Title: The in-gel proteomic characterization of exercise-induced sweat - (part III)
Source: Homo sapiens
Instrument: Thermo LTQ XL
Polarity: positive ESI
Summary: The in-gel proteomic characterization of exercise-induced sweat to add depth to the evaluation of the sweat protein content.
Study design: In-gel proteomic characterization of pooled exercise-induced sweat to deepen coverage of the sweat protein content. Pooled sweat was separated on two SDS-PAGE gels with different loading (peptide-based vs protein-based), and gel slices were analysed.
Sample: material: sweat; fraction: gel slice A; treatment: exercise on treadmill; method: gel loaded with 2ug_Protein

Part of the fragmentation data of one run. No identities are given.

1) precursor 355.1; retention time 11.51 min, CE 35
267.0 (100.0), 284.9 (14.2), 339.1 (3.9)

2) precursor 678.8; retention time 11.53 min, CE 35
586.9 (100.0), 493.0 (7.5), 586.3 (7.0), 663.0 (5.2), 605.0 (4.9), 660.0 (3.8), 662.0 (3.1), 567.0 (2.6), 585.0 (2.5)

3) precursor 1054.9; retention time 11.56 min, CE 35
960.6 (100.0), 940.8 (77.1), 978.7 (59.8), 1036.0 (14.4), 959.2 (12.2), 794.9 (7.9), 880.2 (5.8), 943.4 (5.4), 1037.5 (5.3), 1036.6 (4.7)

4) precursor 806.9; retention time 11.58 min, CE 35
712.9 (100.0), 788.7 (59.5), 692.8 (58.8), 789.8 (39.1), 675.9 (20.6), 675.0 (14.4), 730.7 (12.1), 668.5 (10.6), 712.0 (10.2), 619.0 (9.6)

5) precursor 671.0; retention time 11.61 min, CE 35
576.9 (100.0), 556.9 (39.7), 653.0 (34.9), 652.3 (25.2), 594.9 (18.4), 504.9 (16.7), 556.2 (13.6), 575.7 (12.6), 482.7 (8.3), 535.1 (8.1)

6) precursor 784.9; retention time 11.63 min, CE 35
690.9 (100.0), 671.0 (62.2), 670.1 (43.3), 766.8 (34.8), 767.8 (32.4), 766.0 (29.2), 708.6 (24.0), 690.1 (14.1), 596.8 (9.3), 707.4 (8.1)

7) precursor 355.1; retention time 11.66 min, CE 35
267.0 (100.0), 284.9 (14.1), 339.1 (4.1)

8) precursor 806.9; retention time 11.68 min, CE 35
692.9 (100.0), 713.0 (98.3), 788.8 (69.0), 789.9 (32.1), 770.8 (29.3), 692.2 (25.4), 712.3 (18.3), 711.0 (15.6), 673.8 (14.9), 674.7 (13.3)

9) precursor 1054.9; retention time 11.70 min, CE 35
960.9 (100.0), 940.9 (19.7), 1036.7 (14.8), 958.8 (13.7), 867.0 (13.0), 959.9 (12.7), 978.7 (9.9), 939.9 (9.5), 921.3 (8.3), 795.0 (6.6)

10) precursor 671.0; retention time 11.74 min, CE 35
576.9 (100.0), 652.8 (29.9), 556.3 (15.7), 557.0 (13.4), 574.8 (10.8), 653.9 (6.8), 594.4 (6.7), 575.7 (5.2), 626.6 (4.8), 487.1 (4.5)

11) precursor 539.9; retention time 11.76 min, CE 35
522.7 (100.0), 446.0 (11.3), 540.1 (5.9), 428.9 (3.3), 445.3 (2.8)

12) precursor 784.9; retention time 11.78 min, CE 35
691.0 (100.0), 670.8 (75.0), 766.8 (40.8), 766.0 (38.6), 670.2 (36.8), 689.0 (18.6), 690.4 (17.6), 708.7 (17.4), 648.9 (13.0), 767.7 (13.0)

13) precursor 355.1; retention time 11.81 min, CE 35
267.0 (100.0), 284.9 (14.2), 339.1 (4.0)

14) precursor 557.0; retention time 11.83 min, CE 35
539.9 (100.0), 539.1 (25.0), 462.7 (7.3), 557.2 (4.6), 443.1 (3.7), 480.6 (2.4), 522.9 (2.0)

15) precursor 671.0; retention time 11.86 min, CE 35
576.9 (100.0), 556.8 (71.0), 652.8 (41.5), 576.2 (37.5), 670.6 (13.6), 574.5 (13.4), 534.6 (11.4), 486.8 (4.9), 575.1 (4.8), 638.9 (4.7)

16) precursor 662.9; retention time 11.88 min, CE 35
549.0 (100.0), 566.7 (39.7), 568.9 (33.8), 644.9 (18.8), 548.3 (15.9), 643.9 (15.7), 662.8 (5.2), 567.9 (3.1), 550.6 (2.8), 551.2 (2.7)

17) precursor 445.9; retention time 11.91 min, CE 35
429.0 (100.0), 427.9 (13.0), 341.0 (8.6), 430.1 (7.9), 351.9 (4.7), 404.8 (2.8), 427.1 (2.8), 351.0 (2.7)

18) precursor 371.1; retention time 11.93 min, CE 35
355.1 (100.0), 352.8 (8.1), 277.0 (2.5), 282.0 (2.3), 129.0 (2.2)

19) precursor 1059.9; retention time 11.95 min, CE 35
945.7 (100.0), 944.7 (85.1), 923.8 (50.4), 1041.4 (45.3), 1059.9 (38.9), 922.8 (33.8), 1042.5 (33.0), 963.6 (32.3), 996.1 (31.4), 983.1 (30.8)

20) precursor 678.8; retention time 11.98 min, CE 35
586.8 (100.0), 493.0 (6.5), 662.9 (5.9), 604.7 (3.6), 660.0 (2.6), 566.8 (2.4), 566.2 (2.2), 603.8 (2.0)

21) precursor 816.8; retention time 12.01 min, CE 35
722.9 (100.0), 740.5 (41.3), 798.9 (26.1), 722.1 (18.9), 702.8 (18.0), 681.0 (13.3), 680.1 (9.9), 701.9 (8.5), 797.9 (8.1), 646.5 (6.8)

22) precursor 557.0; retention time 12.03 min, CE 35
539.9 (100.0), 539.3 (45.2), 463.0 (13.8), 557.3 (4.8), 462.4 (2.2), 537.0 (2.1)

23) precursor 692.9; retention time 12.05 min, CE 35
674.8 (100.0), 599.0 (61.5), 598.3 (26.3), 578.9 (25.5), 674.1 (23.8), 692.9 (19.1), 675.8 (12.5), 577.9 (12.1), 660.8 (9.2), 644.8 (6.1)

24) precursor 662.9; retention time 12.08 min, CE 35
549.0 (100.0), 566.9 (35.1), 644.9 (29.9), 568.9 (23.9), 644.0 (17.0), 566.0 (13.6), 548.3 (9.7), 568.1 (8.3), 585.8 (3.7), 526.8 (3.5)

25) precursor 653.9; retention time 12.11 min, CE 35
558.9 (100.0), 635.8 (91.4), 559.8 (76.2), 539.0 (71.2), 539.9 (65.6), 636.7 (49.8), 577.7 (34.6), 654.1 (18.4), 634.7 (16.7), 516.7 (16.3)

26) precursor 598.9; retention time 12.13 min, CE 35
580.9 (100.0), 504.9 (37.0), 581.8 (31.4), 580.0 (29.5), 485.0 (22.7), 599.2 (20.3), 483.9 (12.2), 504.1 (11.7), 501.8 (8.5), 522.9 (7.5)

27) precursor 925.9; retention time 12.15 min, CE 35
811.7 (100.0), 831.6 (89.4), 907.5 (46.5), 810.6 (22.4), 908.4 (21.5), 793.8 (19.9), 830.0 (15.1), 849.3 (11.6), 737.8 (9.4), 736.9 (7.6)

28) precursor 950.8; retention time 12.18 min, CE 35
837.0 (100.0), 836.4 (29.4), 814.9 (25.5), 856.5 (14.6), 854.8 (6.3), 932.6 (5.9), 814.3 (5.0), 742.9 (3.1), 857.2 (2.9), 875.0 (2.6)

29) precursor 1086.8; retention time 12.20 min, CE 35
972.9 (100.0), 992.7 (22.7), 950.7 (14.0), 990.1 (13.8), 972.1 (11.7), 1068.6 (10.5), 990.8 (3.6), 954.6 (3.3), 679.7 (2.3), 856.9 (2.3)

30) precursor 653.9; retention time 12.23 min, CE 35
539.8 (100.0), 635.9 (82.6), 559.8 (54.9), 558.9 (45.0), 635.2 (38.0), 636.8 (15.8), 560.8 (15.0), 278.9 (14.3), 516.9 (11.8), 653.6 (11.1)

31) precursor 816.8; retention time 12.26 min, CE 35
723.0 (100.0), 740.7 (37.8), 702.7 (35.0), 722.3 (34.5), 798.9 (27.7), 681.0 (19.9), 720.7 (19.1), 701.9 (12.3), 797.9 (11.0), 680.1 (7.9)

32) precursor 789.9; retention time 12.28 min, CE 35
771.7 (100.0), 675.9 (92.0), 695.1 (37.4), 675.1 (30.5), 696.0 (24.5), 694.0 (19.2), 748.8 (14.3), 726.9 (13.2), 714.4 (12.7), 772.6 (9.7)

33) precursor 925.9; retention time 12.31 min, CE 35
811.8 (100.0), 831.8 (66.2), 811.0 (38.0), 907.9 (29.0), 830.8 (27.5), 907.1 (25.9), 789.9 (22.3), 793.8 (19.4), 828.8 (16.4), 829.8 (13.7)

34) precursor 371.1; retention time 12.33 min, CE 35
355.0 (100.0), 352.9 (8.3), 277.0 (2.5)

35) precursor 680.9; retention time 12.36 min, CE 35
586.8 (100.0), 662.9 (7.7), 493.0 (4.9), 604.6 (4.6), 567.0 (3.3), 544.9 (2.8), 660.0 (2.3), 431.0 (2.2), 584.8 (2.0)

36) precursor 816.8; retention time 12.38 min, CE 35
722.9 (100.0), 798.8 (45.2), 740.6 (40.9), 703.0 (36.4), 680.9 (35.5), 722.0 (24.5), 702.3 (16.2), 431.0 (13.2), 679.9 (10.7), 628.8 (9.6)

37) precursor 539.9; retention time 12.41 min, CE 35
522.8 (100.0), 522.0 (16.8), 445.9 (15.4), 445.2 (4.3), 539.9 (3.5), 428.6 (2.7)

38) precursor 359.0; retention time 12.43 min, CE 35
341.0 (100.0), 270.0 (25.2), 269.1 (23.5), 270.9 (8.2), 327.0 (7.6), 268.1 (7.0), 358.7 (5.6), 265.1 (5.4), 287.0 (5.0), 288.0 (5.0)

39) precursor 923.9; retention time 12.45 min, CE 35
811.9 (100.0), 831.7 (87.0), 907.3 (50.7), 830.9 (35.3), 908.0 (35.2), 811.2 (29.9), 810.5 (26.3), 789.7 (21.0), 788.7 (19.6), 829.6 (18.5)

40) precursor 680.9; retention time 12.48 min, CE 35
586.9 (100.0), 586.3 (18.4), 662.8 (10.5), 492.9 (9.9), 566.9 (5.2), 544.9 (4.9), 603.8 (4.1), 604.6 (3.3), 565.9 (2.1), 431.2 (2.1)

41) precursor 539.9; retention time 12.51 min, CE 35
522.8 (100.0), 522.2 (22.4), 445.9 (16.8), 540.0 (6.1), 444.9 (4.0), 520.8 (3.0)

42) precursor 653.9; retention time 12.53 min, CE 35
635.8 (100.0), 558.9 (90.3), 539.8 (80.8), 559.9 (47.1), 634.6 (44.4), 636.9 (42.2), 653.6 (25.4), 538.9 (24.4), 558.2 (17.7), 576.8 (16.4)

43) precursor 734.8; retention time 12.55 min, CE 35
716.7 (100.0), 734.9 (58.7), 640.9 (39.4), 332.9 (36.9), 715.8 (24.3), 620.9 (23.9), 598.8 (22.1), 620.0 (8.4), 658.7 (8.0), 640.1 (4.5)

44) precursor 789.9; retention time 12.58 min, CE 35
771.7 (100.0), 675.7 (83.8), 695.9 (43.1), 772.7 (36.3), 674.7 (24.9), 657.8 (20.3), 789.8 (14.7), 714.4 (11.2), 694.9 (9.4), 712.9 (9.1)

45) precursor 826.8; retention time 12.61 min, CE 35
810.7 (100.0), 734.9 (40.4), 714.9 (26.7), 809.6 (24.6), 692.9 (23.6), 732.9 (16.1), 714.0 (14.3), 811.8 (12.9), 692.1 (11.7), 734.0 (9.1)

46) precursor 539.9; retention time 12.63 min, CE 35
522.9 (100.0), 522.2 (27.1), 445.8 (19.2), 539.8 (6.3), 444.9 (5.8), 521.3 (2.9), 428.9 (2.5), 426.1 (2.4)

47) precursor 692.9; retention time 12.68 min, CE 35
674.8 (100.0), 598.9 (31.7), 692.8 (24.5), 579.0 (22.6), 674.2 (18.5), 675.8 (16.1), 597.9 (12.7), 617.1 (10.0), 616.2 (8.7), 578.0 (6.4)

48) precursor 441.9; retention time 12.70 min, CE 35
159.0 (100.0), 422.9 (93.1), 425.0 (91.9), 423.9 (78.2), 346.9 (49.3), 441.9 (29.2), 347.9 (21.2), 400.0 (13.8), 328.0 (10.6), 326.9 (10.0)

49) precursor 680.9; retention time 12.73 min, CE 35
586.9 (100.0), 662.8 (11.5), 544.9 (7.5), 493.0 (7.3), 585.1 (4.1), 566.9 (3.4), 604.1 (3.2), 604.9 (2.8), 659.8 (2.6), 431.1 (2.0)

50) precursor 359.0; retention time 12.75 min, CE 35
341.0 (100.0), 270.0 (21.8), 269.1 (19.4), 271.1 (10.2), 267.9 (5.7), 327.1 (5.4), 358.7 (4.8), 264.9 (4.3), 343.0 (3.9), 342.0 (3.4)

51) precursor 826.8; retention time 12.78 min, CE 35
810.8 (100.0), 810.0 (42.6), 734.9 (36.3), 714.7 (35.2), 692.0 (20.9), 693.1 (14.3), 811.6 (13.0), 732.8 (10.1), 713.6 (9.9), 734.1 (9.3)

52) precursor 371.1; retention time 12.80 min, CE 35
355.1 (100.0), 352.9 (7.6)

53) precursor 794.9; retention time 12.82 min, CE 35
660.7 (100.0), 682.9 (55.2), 778.9 (41.1), 702.9 (31.3), 524.8 (18.3), 294.9 (14.3), 681.7 (9.5), 701.9 (6.5), 664.6 (4.9), 700.6 (4.7)

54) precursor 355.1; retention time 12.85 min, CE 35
267.0 (100.0), 284.9 (14.2), 339.1 (4.7)

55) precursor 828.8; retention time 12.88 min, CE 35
810.8 (100.0), 828.8 (43.1), 735.0 (36.4), 714.8 (28.2), 810.0 (23.4), 734.0 (20.8), 692.7 (18.4), 691.8 (17.1), 714.0 (10.0), 732.9 (7.4)

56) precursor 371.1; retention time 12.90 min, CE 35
355.1 (100.0), 352.9 (9.4), 282.1 (3.1), 277.0 (2.3)

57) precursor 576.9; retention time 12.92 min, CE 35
482.8 (100.0), 559.0 (88.1), 558.3 (48.7), 463.0 (35.8), 441.0 (20.9), 221.1 (18.3), 281.1 (18.3), 560.0 (16.9), 415.2 (15.9), 488.9 (14.0)

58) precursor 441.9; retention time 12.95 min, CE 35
423.9 (100.0), 422.9 (84.2), 159.0 (53.3), 424.9 (51.6), 348.0 (29.1), 327.0 (21.0), 347.0 (20.4), 442.1 (20.3), 411.1 (8.8), 305.1 (8.2)

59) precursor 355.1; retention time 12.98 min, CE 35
267.0 (100.0), 284.9 (14.9), 339.1 (3.7)

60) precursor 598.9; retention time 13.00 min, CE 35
580.8 (100.0), 505.0 (42.0), 485.0 (28.7), 581.7 (21.5), 579.6 (21.2), 598.6 (14.7), 504.3 (13.3), 552.9 (10.0), 483.9 (9.5), 562.9 (7.6)

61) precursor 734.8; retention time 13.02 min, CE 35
717.0 (100.0), 734.8 (67.3), 333.0 (57.6), 716.2 (33.7), 621.1 (33.6), 640.9 (32.6), 598.9 (21.9), 640.2 (15.3), 705.5 (13.0), 620.4 (8.6)

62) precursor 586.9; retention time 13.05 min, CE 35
493.0 (100.0), 568.9 (68.6), 568.3 (20.8), 492.3 (16.6), 586.9 (13.0), 471.9 (9.9), 473.1 (8.9), 569.9 (7.3), 450.9 (6.4), 550.7 (4.6)

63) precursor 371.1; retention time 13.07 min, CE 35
355.1 (100.0), 353.0 (8.3), 282.1 (2.8)

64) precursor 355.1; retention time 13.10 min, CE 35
266.9 (100.0), 285.0 (11.8), 339.0 (3.5)

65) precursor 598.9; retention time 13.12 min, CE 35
580.8 (100.0), 581.9 (32.0), 485.0 (27.2), 504.8 (26.6), 598.9 (22.2), 563.0 (13.7), 484.0 (10.6), 504.2 (9.9), 462.9 (9.0), 552.9 (8.3)

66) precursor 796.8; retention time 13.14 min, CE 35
660.7 (100.0), 682.8 (64.2), 778.8 (29.0), 294.8 (19.1), 702.9 (18.0), 525.1 (9.5), 796.6 (8.5), 700.6 (7.8), 720.6 (5.5), 665.0 (5.4)

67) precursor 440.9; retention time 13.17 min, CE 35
422.9 (100.0), 423.9 (92.5), 159.0 (53.4), 424.9 (48.7), 327.8 (27.3), 441.0 (24.7), 347.9 (23.0), 347.1 (16.9), 401.1 (13.5), 433.2 (10.4)

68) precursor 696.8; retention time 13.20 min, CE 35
560.9 (100.0), 602.8 (11.9), 679.0 (5.6), 582.9 (4.5), 678.3 (4.0), 696.5 (2.4)

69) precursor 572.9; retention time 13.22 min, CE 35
554.9 (100.0), 459.0 (45.3), 478.9 (20.2), 555.9 (17.2), 572.9 (14.3), 554.0 (14.0), 436.9 (9.9), 458.3 (8.4), 477.9 (7.0), 476.5 (5.2)

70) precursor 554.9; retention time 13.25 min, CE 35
461.1 (100.0), 537.0 (98.2), 460.4 (49.5), 536.3 (38.1), 441.0 (30.6), 478.3 (20.6), 535.4 (14.6), 554.8 (14.4), 537.8 (14.1), 440.1 (11.8)

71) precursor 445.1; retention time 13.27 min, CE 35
426.9 (100.0), 429.1 (57.6), 341.1 (10.7), 351.0 (6.4), 331.0 (6.0), 445.0 (5.8), 352.1 (3.0), 425.0 (2.4), 443.2 (2.3), 409.0 (2.2)

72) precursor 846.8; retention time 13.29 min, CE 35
732.9 (100.0), 752.9 (93.3), 732.0 (66.1), 828.8 (50.3), 752.1 (33.2), 827.8 (28.7), 709.9 (28.0), 710.9 (25.8), 831.1 (24.2), 750.7 (20.9)

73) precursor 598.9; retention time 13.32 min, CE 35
580.8 (100.0), 504.8 (50.7), 581.9 (38.0), 598.8 (36.1), 484.9 (32.9), 483.8 (20.5), 552.9 (16.8), 580.0 (16.8), 502.9 (11.7), 562.9 (11.5)

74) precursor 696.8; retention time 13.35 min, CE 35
560.9 (100.0), 678.9 (8.3), 603.0 (7.7), 583.1 (4.1), 678.2 (3.1), 582.1 (2.2), 602.3 (2.0)

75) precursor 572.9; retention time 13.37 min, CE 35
555.0 (100.0), 458.8 (77.2), 554.4 (43.4), 478.9 (27.1), 436.9 (22.5), 572.7 (21.0), 556.0 (20.4), 552.9 (6.9), 478.2 (6.2), 496.6 (4.6)

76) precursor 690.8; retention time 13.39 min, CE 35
597.0 (100.0), 672.8 (21.2), 671.9 (19.7), 614.4 (17.8), 576.9 (15.7), 554.9 (14.4), 596.3 (11.5), 575.8 (11.4), 554.3 (6.8), 673.7 (6.5)

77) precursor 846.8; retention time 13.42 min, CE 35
732.8 (100.0), 752.9 (80.6), 731.8 (50.9), 828.8 (49.6), 752.1 (45.5), 710.9 (43.4), 827.9 (34.3), 808.9 (33.5), 709.8 (30.0), 767.5 (23.6)

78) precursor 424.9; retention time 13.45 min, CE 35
158.9 (100.0), 331.0 (34.0), 407.0 (16.7), 406.0 (15.1), 348.8 (4.2), 330.1 (2.5), 407.7 (2.4), 425.0 (2.1)

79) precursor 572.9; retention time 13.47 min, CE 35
554.8 (100.0), 458.9 (61.9), 478.9 (27.2), 572.8 (14.1), 555.9 (13.4), 437.0 (12.7), 457.5 (7.9), 553.3 (7.3), 478.3 (6.2), 496.9 (4.0)

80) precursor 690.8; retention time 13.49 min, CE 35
596.8 (100.0), 672.8 (38.7), 554.9 (17.3), 576.0 (16.7), 577.0 (16.4), 614.4 (13.3), 690.9 (9.8), 671.7 (9.2), 615.1 (5.0), 461.1 (5.0)

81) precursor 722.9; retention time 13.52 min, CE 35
704.8 (100.0), 628.9 (66.1), 609.0 (41.4), 587.0 (31.7), 646.5 (18.5), 608.1 (16.5), 627.8 (16.2), 705.9 (11.0), 722.9 (10.3), 686.8 (9.9)

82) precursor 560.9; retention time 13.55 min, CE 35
542.9 (100.0), 467.0 (83.3), 424.9 (59.3), 447.0 (37.3), 542.2 (35.3), 159.1 (21.8), 519.7 (20.1), 541.3 (17.7), 445.9 (15.2), 464.9 (13.7)

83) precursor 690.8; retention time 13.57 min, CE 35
596.9 (100.0), 672.7 (29.5), 672.0 (23.6), 555.0 (23.2), 577.0 (14.6), 575.9 (13.1), 667.8 (12.2), 554.1 (7.5), 594.2 (5.7), 613.9 (5.5)

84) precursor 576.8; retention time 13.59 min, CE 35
559.0 (100.0), 482.8 (85.5), 463.0 (53.2), 462.4 (39.0), 557.9 (34.9), 560.0 (29.2), 440.9 (27.0), 564.7 (25.1), 355.1 (18.5), 481.8 (15.7)

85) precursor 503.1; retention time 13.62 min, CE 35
281.0 (100.0), 484.8 (38.5), 415.2 (26.9), 408.9 (16.3), 388.9 (13.3), 341.0 (13.0), 466.9 (7.5), 298.7 (6.2), 221.1 (5.8), 297.7 (5.4)

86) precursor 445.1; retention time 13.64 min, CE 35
426.9 (100.0), 429.1 (83.3), 341.1 (21.2), 444.8 (10.9), 350.9 (10.4), 427.9 (8.8), 330.9 (6.6), 408.9 (3.9), 351.8 (3.0), 424.9 (2.2)

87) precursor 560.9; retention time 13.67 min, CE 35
542.9 (100.0), 467.0 (68.4), 541.8 (41.5), 424.9 (37.0), 447.0 (24.7), 466.2 (17.8), 158.9 (17.7), 560.6 (16.7), 464.9 (11.3), 519.9 (8.2)

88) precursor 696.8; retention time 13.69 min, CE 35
560.8 (100.0), 678.9 (7.3), 602.9 (7.1), 583.1 (3.5), 582.4 (3.0)

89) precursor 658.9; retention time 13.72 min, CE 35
566.9 (100.0), 546.9 (100.0), 642.8 (82.7), 641.9 (35.6), 545.8 (26.2), 524.7 (18.2), 565.9 (17.8), 529.0 (17.6), 564.6 (11.6), 643.9 (11.1)

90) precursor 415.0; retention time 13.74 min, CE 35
327.0 (100.0), 396.8 (12.8), 344.8 (11.4), 399.1 (5.4), 301.0 (5.0), 320.9 (4.6)

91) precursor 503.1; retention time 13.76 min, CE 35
281.1 (100.0), 484.9 (42.3), 415.1 (23.1), 409.0 (17.8), 341.1 (13.8), 389.0 (9.0), 502.7 (7.3), 298.8 (6.6), 466.9 (5.5), 264.9 (4.8)

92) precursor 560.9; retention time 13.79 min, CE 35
542.9 (100.0), 466.8 (64.5), 541.9 (49.1), 446.9 (37.4), 425.0 (24.7), 561.0 (23.1), 465.9 (16.6), 159.1 (11.9), 424.3 (8.6), 445.8 (6.0)

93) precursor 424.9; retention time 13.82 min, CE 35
159.0 (100.0), 331.0 (27.0), 407.0 (20.3), 406.1 (10.7), 424.8 (5.7), 311.0 (4.7), 329.8 (4.6), 348.5 (4.4), 407.9 (2.2), 405.2 (2.0)

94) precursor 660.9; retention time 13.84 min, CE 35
642.9 (100.0), 546.9 (82.0), 567.0 (73.8), 528.7 (32.3), 545.8 (25.8), 524.5 (22.0), 641.8 (17.1), 565.9 (15.2), 565.0 (8.6), 525.2 (8.2)

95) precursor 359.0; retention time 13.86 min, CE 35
341.1 (100.0), 270.0 (26.4), 269.1 (24.7), 358.6 (10.6), 327.1 (9.2), 271.1 (8.9), 267.9 (8.4), 264.9 (5.6), 343.1 (3.7), 286.9 (3.1)

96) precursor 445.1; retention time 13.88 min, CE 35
426.8 (100.0), 429.0 (91.8), 341.1 (20.2), 428.2 (13.0), 351.0 (10.8), 331.0 (8.3), 445.2 (5.0), 443.2 (4.4), 409.1 (4.3), 368.8 (3.1)

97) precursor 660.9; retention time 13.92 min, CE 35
642.8 (100.0), 546.8 (75.0), 566.9 (72.3), 649.7 (33.4), 566.1 (32.1), 641.7 (30.3), 529.0 (19.6), 564.9 (19.4), 524.9 (16.1), 545.9 (14.9)

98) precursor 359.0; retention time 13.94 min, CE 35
341.1 (100.0), 270.0 (27.3), 268.9 (21.3), 271.0 (10.7), 358.9 (8.8), 327.0 (7.2), 267.8 (7.2), 264.9 (6.0), 342.1 (4.2), 343.0 (3.9)

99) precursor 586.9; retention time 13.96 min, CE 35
493.1 (100.0), 568.9 (69.9), 568.2 (21.5), 473.0 (19.8), 492.3 (18.2), 586.8 (14.1), 569.8 (12.3), 472.3 (11.9), 450.8 (11.0), 550.8 (9.7)

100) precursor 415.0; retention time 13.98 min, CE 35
327.1 (100.0), 396.9 (12.2), 344.8 (10.2), 301.0 (9.5), 399.1 (4.8), 320.8 (3.3)

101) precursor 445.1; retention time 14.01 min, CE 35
426.8 (100.0), 429.3 (71.8), 428.6 (18.8), 341.1 (18.3), 351.0 (12.6), 330.9 (9.6), 427.8 (7.3), 445.1 (6.3), 369.9 (3.4), 309.0 (3.2)

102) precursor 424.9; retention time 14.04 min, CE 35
158.8 (100.0), 331.0 (33.9), 406.9 (18.1), 406.1 (15.4), 310.9 (5.3), 348.9 (4.3), 424.8 (3.3), 289.0 (3.1), 330.1 (2.2)

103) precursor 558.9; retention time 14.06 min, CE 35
542.8 (100.0), 467.0 (67.4), 424.8 (48.1), 447.0 (48.1), 541.7 (40.6), 549.0 (16.2), 466.0 (15.8), 159.0 (11.9), 543.9 (10.9), 546.0 (9.2)

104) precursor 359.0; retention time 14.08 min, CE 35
341.0 (100.0), 270.0 (27.3), 269.0 (20.8), 271.0 (12.2), 358.7 (8.0), 327.0 (7.8), 288.0 (5.8), 268.2 (5.6), 265.2 (3.7), 267.2 (3.6)

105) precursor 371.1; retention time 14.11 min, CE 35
355.1 (100.0), 352.9 (11.9), 258.9 (2.7), 146.9 (2.1), 283.1 (2.1), 282.1 (2.1)

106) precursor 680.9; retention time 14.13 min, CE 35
587.0 (100.0), 667.9 (69.1), 544.9 (42.9), 662.9 (36.4), 566.9 (28.1), 665.6 (24.9), 668.9 (23.2), 586.4 (21.4), 662.1 (12.0), 670.9 (11.7)

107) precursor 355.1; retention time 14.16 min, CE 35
267.0 (100.0), 284.9 (12.5), 339.1 (4.2), 336.9 (2.5), 284.3 (2.1)

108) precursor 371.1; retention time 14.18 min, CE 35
355.1 (100.0), 352.8 (10.9), 282.2 (3.1), 258.7 (2.7), 283.2 (2.3), 147.1 (2.0)

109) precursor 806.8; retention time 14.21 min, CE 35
791.8 (100.0), 792.6 (27.2), 790.7 (26.1), 785.3 (25.4), 788.9 (21.9), 787.5 (20.8), 786.5 (12.5), 781.9 (8.2), 783.0 (7.8), 712.9 (7.5)

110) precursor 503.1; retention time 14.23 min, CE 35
281.1 (100.0), 484.8 (41.8), 415.1 (24.4), 408.8 (19.9), 341.0 (14.3), 388.9 (9.1), 467.0 (6.6), 221.0 (6.3), 298.5 (5.7), 265.1 (4.6)

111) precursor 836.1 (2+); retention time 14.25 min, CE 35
820.0 (100.0), 820.7 (51.3), 818.4 (41.2), 811.5 (33.7), 810.7 (27.2), 817.5 (17.7), 815.7 (17.4), 804.9 (16.5), 813.8 (15.9), 807.3 (15.4)

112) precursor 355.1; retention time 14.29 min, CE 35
267.1 (100.0), 284.9 (15.3), 339.0 (4.2)

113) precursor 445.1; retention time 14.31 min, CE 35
429.0 (100.0), 426.9 (77.4), 341.2 (14.5), 428.0 (14.4), 351.0 (11.7), 445.0 (7.0), 330.9 (6.8), 408.8 (3.6), 398.8 (2.6), 351.8 (2.5)

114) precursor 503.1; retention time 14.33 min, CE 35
281.1 (100.0), 484.8 (33.8), 415.2 (31.7), 408.9 (15.5), 388.9 (13.0), 341.2 (10.0), 221.1 (8.5), 265.1 (7.7), 502.9 (6.0), 466.7 (4.8)

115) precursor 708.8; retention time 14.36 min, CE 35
690.8 (100.0), 696.8 (94.8), 695.5 (83.1), 614.9 (61.3), 572.9 (60.8), 698.3 (59.3), 594.9 (44.8), 594.1 (44.6), 694.5 (32.4), 691.7 (23.5)

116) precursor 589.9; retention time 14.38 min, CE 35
571.9 (100.0), 494.9 (84.7), 579.0 (71.9), 476.0 (63.8), 496.0 (53.5), 572.7 (50.4), 571.1 (40.0), 579.8 (36.7), 475.1 (30.2), 452.9 (20.3)

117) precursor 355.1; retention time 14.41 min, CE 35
267.0 (100.0), 285.1 (9.7), 339.0 (4.0), 284.4 (2.3)

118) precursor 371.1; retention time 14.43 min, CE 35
355.1 (100.0), 352.9 (9.6), 282.1 (3.8), 283.1 (3.3), 277.0 (2.6)
